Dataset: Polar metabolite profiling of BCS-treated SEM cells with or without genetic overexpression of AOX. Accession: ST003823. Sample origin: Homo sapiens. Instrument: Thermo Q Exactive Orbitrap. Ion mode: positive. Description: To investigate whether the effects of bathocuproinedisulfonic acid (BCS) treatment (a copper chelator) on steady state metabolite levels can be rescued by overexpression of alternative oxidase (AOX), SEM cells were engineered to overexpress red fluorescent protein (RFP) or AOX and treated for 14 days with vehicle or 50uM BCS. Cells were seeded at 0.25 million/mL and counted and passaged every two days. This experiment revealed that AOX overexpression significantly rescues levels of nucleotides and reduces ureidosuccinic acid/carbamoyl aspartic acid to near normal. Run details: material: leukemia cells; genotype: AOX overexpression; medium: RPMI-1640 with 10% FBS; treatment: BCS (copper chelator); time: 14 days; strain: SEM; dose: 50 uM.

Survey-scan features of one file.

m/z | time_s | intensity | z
89.059 | 140 | 3.0e5 | -
251.148 | 140 | 2.9e5 | -
216.122 | 140 | 2.8e5 | -
135.116 | 140 | 2.3e5 | -
194.117 | 140 | 2.3e5 | -
246.169 | 140 | 2.3e5 | -
304.108 | 140 | 1.9e5 | -
226.143 | 140 | 1.9e5 | -
153.127 | 140 | 1.7e5 | -
215.138 | 140 | 1.6e5 | -
144.138 | 140 | 1.6e5 | -
244.154 | 140 | 1.5e5 | -
142.122 | 140 | 1.5e5 | -
172.116 | 140 | 1.5e5 | -
185.117 | 140 | 1.5e5 | -
142.086 | 140 | 1.4e5 | -
168.101 | 140 | 1.4e5 | -
151.086 | 140 | 1.4e5 | -
260.148 | 140 | 1.3e5 | -
136.075 | 140 | 1.3e5 | -
132.101 | 140 | 1.3e5 | -
376.003 | 140 | 1.2e5 | -
274.164 | 140 | 1.2e5 | -
202.118 | 140 | 1.2e5 | -
227.127 | 140 | 1.2e5 | -
160.133 | 140 | 1.2e5 | -
140.107 | 140 | 1.1e5 | -
228.122 | 140 | 1.1e5 | -
125.107 | 140 | 1.0e5 | -
199.132 | 140 | 8.5e4 | -
153.138 | 140 | 8.2e4 | -
470.066 | 141 | 5.2e5 | -
177.112 | 141 | 4.0e5 | -
184.133 | 141 | 3.2e5 | -
229.154 | 141 | 1.3e5 | -
212.149 | 143 | 5.3e5 | -
183.112 | 143 | 3.0e5 | -
231.169 | 143 | 1.8e5 | -
190.107 | 143 | 1.5e5 | -
250.987 | 144 | 4.0e5 | -
139.123 | 144 | 2.0e5 | -
250.050 | 144 | 7.7e4 | -
189.196 | 144 | 7.3e4 | -
290.093 | 144 | 6.8e4 | -
123.040 | 144 | 5.7e4 | -
234.076 | 146 | 2.8e5 | -
283.029 | 146 | 2.2e5 | -
218.110 | 146 | 6.0e4 | -
199.071 | 146 | 4.3e4 | -
213.086 | 147 | 1.6e5 | -
817.699 | 147 | 5.1e4 | -
256.092 | 149 | 2.3e5 | -
214.107 | 149 | 1.6e5 | -
146.165 | 149 | 8.0e4 | -
314.179 | 149 | 7.5e4 | -
121.076 | 150 | 3.1e5 | -
221.055 | 150 | 7.0e4 | -
172.071 | 150 | 6.5e4 | -
403.302 | 150 | 6.0e4 | -
171.101 | 150 | 4.9e4 | -
650.639 | 150 | 4.5e4 | -
870.685 | 150 | 4.5e4 | -
749.575 | 150 | 4.1e4 | -
302.194 | 150 | 4.0e4 | -
124.075 | 152 | 2.6e5 | -
139.086 | 152 | 2.0e5 | -
206.138 | 152 | 7.9e4 | -
187.143 | 152 | 6.6e4 | -
174.204 | 152 | 6.0e4 | -
160.096 | 152 | 5.4e4 | -
158.081 | 152 | 5.0e4 | -
484.034 | 152 | 4.5e4 | -
181.025 | 153 | 4.3e5 | -
199.096 | 153 | 1.3e5 | -
270.096 | 153 | 1.2e5 | -
198.052 | 153 | 1.2e5 | -
227.175 | 153 | 8.1e4 | -
169.097 | 155 | 2.8e5 | -
172.096 | 155 | 1.7e5 | -
222.052 | 155 | 1.2e5 | -
461.357 | 155 | 9.8e4 | -
111.091 | 155 | 8.5e4 | -
239.078 | 155 | 5.6e4 | -
388.252 | 155 | 4.2e4 | -
169.133 | 156 | 1.1e5 | -
209.019 | 156 | 4.7e4 | -
258.096 | 156 | 4.3e4 | -
326.252 | 156 | 3.9e4 | -
210.012 | 158 | 1.2e5 | -
290.268 | 158 | 7.0e4 | -
360.360 | 158 | 5.9e4 | -
350.106 | 158 | 4.1e4 | -
211.107 | 158 | 4.0e4 | -
213.123 | 159 | 5.6e4 | -
187.082 | 159 | 5.5e4 | -
141.091 | 159 | 4.7e4 | -
267.195 | 159 | 4.6e4 | -
75.055 | 159 | 4.3e4 | -
116.016 | 159 | 4.1e4 | -
208.015 | 161 | 3.3e5 | -
256.226 | 161 | 4.8e4 | -
155.070 | 161 | 4.7e4 | -
332.329 | 162 | 4.0e5 | 1
127.050 | 162 | 2.8e5 | -
299.950 | 162 | 5.6e4 | -
314.340 | 162 | 4.8e4 | -
243.054 | 162 | 4.2e4 | -
125.071 | 164 | 2.0e5 | -
170.044 | 164 | 1.9e5 | -
202.143 | 164 | 1.1e5 | -
229.070 | 164 | 8.4e4 | -
228.047 | 164 | 6.9e4 | -
110.060 | 164 | 5.5e4 | -
179.081 | 164 | 4.1e4 | -
107.070 | 164 | 4.0e4 | -
165.048 | 165 | 1.2e5 | -
188.055 | 165 | 1.1e5 | -
95.060 | 165 | 4.3e4 | -
173.164 | 165 | 3.9e4 | -
130.086 | 167 | 3.2e5 | -
194.080 | 167 | 6.8e4 | -
155.117 | 167 | 4.6e4 | -
294.205 | 167 | 3.8e4 | -
366.073 | 168 | 5.4e5 | 1
124.063 | 168 | 5.3e5 | -
268.959 | 168 | 3.7e5 | -
214.070 | 168 | 8.1e4 | -
202.107 | 168 | 6.3e4 | -
157.097 | 168 | 5.8e4 | -
300.142 | 168 | 5.6e4 | -
187.096 | 168 | 5.5e4 | -
514.930 | 168 | 5.2e4 | -
283.077 | 168 | 4.4e4 | -
214.252 | 168 | 4.2e4 | -
243.133 | 168 | 4.0e4 | -
339.343 | 168 | 4.0e4 | -
157.169 | 170 | 2.3e5 | -
100.075 | 170 | 1.9e5 | -
568.988 | 170 | 1.7e5 | 1
299.086 | 170 | 9.9e4 | -
131.081 | 170 | 8.1e4 | -
171.076 | 170 | 8.0e4 | -
206.066 | 170 | 5.8e4 | -
544.068 | 170 | 4.7e4 | -
256.081 | 170 | 4.6e4 | -
153.065 | 170 | 4.1e4 | -
445.380 | 170 | 3.8e4 | -
323.085 | 171 | 5.2e4 | -
251.102 | 171 | 4.9e4 | -
489.088 | 171 | 4.7e4 | -
136.100 | 171 | 4.6e4 | -
109.101 | 171 | 4.2e4 | -
242.211 | 171 | 4.1e4 | -
298.095 | 173 | 4.5e5 | 1
523.077 | 173 | 2.0e5 | 1
321.067 | 173 | 4.2e4 | -
131.118 | 173 | 4.1e4 | -
296.097 | 174 | 3.3e5 | -
213.086 | 174 | 2.7e5 | -
265.070 | 174 | 2.5e5 | -
543.064 | 174 | 1.5e5 | -
166.091 | 174 | 8.9e4 | -
347.079 | 174 | 7.5e4 | -
168.065 | 174 | 6.0e4 | -
170.081 | 174 | 4.6e4 | -
207.137 | 174 | 4.0e4 | -
208.154 | 176 | 2.7e5 | -
202.180 | 176 | 2.2e5 | -
197.044 | 176 | 1.6e5 | -
128.051 | 176 | 1.4e5 | -
132.065 | 176 | 8.9e4 | -
199.107 | 176 | 6.7e4 | -
217.092 | 176 | 6.1e4 | -
438.376 | 176 | 5.8e4 | -
343.293 | 176 | 5.0e4 | -
96.044 | 176 | 4.9e4 | -
212.127 | 176 | 4.4e4 | -
269.963 | 176 | 4.3e4 | -
195.137 | 176 | 4.2e4 | -
238.089 | 176 | 4.1e4 | -
157.060 | 176 | 3.9e4 | -
190.097 | 177 | 4.9e5 | 1
118.050 | 177 | 2.1e5 | -
137.071 | 177 | 1.9e5 | -
74.060 | 177 | 1.8e5 | -
113.071 | 177 | 1.1e5 | -
166.104 | 177 | 6.1e4 | -
174.076 | 177 | 6.0e4 | -
72.044 | 177 | 5.7e4 | -
175.148 | 177 | 5.4e4 | -
285.205 | 177 | 5.3e4 | -
89.071 | 177 | 5.1e4 | -
99.055 | 177 | 4.2e4 | -
159.112 | 177 | 4.0e4 | -
256.092 | 179 | 5.2e5 | 1
139.086 | 179 | 1.4e5 | -
284.933 | 179 | 9.2e4 | -
278.073 | 179 | 9.0e4 | -
182.092 | 179 | 5.5e4 | -
355.979 | 179 | 5.3e4 | -
